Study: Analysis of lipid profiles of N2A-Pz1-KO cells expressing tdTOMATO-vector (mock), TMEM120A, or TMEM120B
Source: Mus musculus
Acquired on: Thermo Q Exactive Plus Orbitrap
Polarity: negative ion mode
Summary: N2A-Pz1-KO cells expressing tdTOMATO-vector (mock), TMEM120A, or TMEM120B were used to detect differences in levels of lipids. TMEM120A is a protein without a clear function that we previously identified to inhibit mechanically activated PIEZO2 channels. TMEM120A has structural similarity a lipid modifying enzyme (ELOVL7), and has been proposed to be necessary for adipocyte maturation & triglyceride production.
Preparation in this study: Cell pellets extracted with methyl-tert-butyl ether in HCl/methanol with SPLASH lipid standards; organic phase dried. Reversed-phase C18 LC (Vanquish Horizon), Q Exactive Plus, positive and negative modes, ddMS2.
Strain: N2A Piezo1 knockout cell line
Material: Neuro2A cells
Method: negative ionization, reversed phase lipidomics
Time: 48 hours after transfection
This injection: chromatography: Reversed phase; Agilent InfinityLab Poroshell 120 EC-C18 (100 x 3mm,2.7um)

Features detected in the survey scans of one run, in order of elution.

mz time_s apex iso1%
755.607 888 4.9e5 49
1423.968 888 4.0e5 -
631.508 888 3.4e5 48
749.591 888 3.0e5 -
646.616 888 2.5e5 42
681.526 888 2.0e5 -
488.895 888 2.0e5 -
990.721 888 1.8e5 -
708.544 888 1.8e5 -
752.680 888 1.7e5 59
691.567 888 1.4e5 -
727.610 888 1.3e5 -
690.642 888 1.2e5 -
658.551 888 1.1e5 -
741.626 889 4.8e5 -
725.575 889 4.0e5 50
621.594 889 3.6e5 -
684.589 889 3.4e5 67
767.586 889 1.8e5 56
931.679 889 1.8e5 60
660.522 889 1.7e5 -
765.628 889 1.6e5 -
904.660 889 1.5e5 -
990.816 889 1.3e5 -
887.725 889 1.3e5 -
711.982 889 1.3e5 -
735.607 889 1.1e5 -
293.176 889 1.1e5 -
698.564 889 9.8e4 -
1395.928 889 9.1e4 -
749.576 889 8.6e4 -
706.669 889 8.4e4 -
1385.946 889 7.9e4 -
912.709 889 7.6e4 -
693.569 890 3.0e5 50
732.652 890 2.4e5 49
664.625 890 1.7e5 -
724.647 890 1.2e5 -
283.256 890 7.3e4 -
213.150 890 6.8e4 -
743.584 891 4.4e5 -
1373.945 891 3.9e5 74
726.663 891 2.7e5 40
685.547 891 1.5e5 -
646.604 891 1.3e5 -
505.499 891 1.2e5 -
944.698 891 1.1e5 -
728.549 891 1.1e5 -
297.280 891 7.5e4 -
954.721 892 3.8e5 -
639.630 892 2.3e5 50
1075.610 892 2.2e5 -
874.694 892 1.6e5 -
991.725 892 1.0e5 -
697.611 893 3.2e5 39
1448.969 893 1.6e5 -
724.579 893 1.3e5 -
1134.827 893 1.3e5 -
876.652 893 1.2e5 69
1017.658 893 1.1e5 -
756.654 893 9.9e4 -
686.974 893 8.4e4 -
699.480 894 5.0e5 82
712.488 894 4.5e5 96
760.626 894 3.7e5 54
1117.652 894 3.2e5 66
1424.972 894 3.2e5 -
958.618 894 3.0e5 59
475.452 894 2.8e5 36
519.514 894 2.8e5 36
1158.604 894 2.5e5 42
760.348 894 1.9e5 -
1041.620 894 1.3e5 -
1023.802 894 1.3e5 87
1047.585 894 1.2e5 -
796.706 894 9.6e4 -
943.725 894 8.1e4 -
533.530 894 6.0e5 36
1074.607 894 4.6e5 -
684.544 894 4.3e5 -
997.788 894 4.1e5 67
916.704 894 4.0e5 -
1031.591 894 3.3e5 58
683.541 894 2.8e5 -
312.291 894 2.7e5 -
759.762 894 2.6e5 63
720.652 894 2.2e5 57
1421.951 894 2.2e5 84
259.999 894 1.8e5 -
659.519 894 1.7e5 -
978.721 894 1.5e5 -
751.593 894 1.4e5 -
700.326 894 1.2e5 -
682.638 894 1.1e5 -
770.605 894 1.1e5 -
813.659 894 1.0e5 -
667.635 894 1.0e5 -
570.539 894 9.1e4 -
724.989 894 8.4e4 -
1474.984 894 8.3e4 -
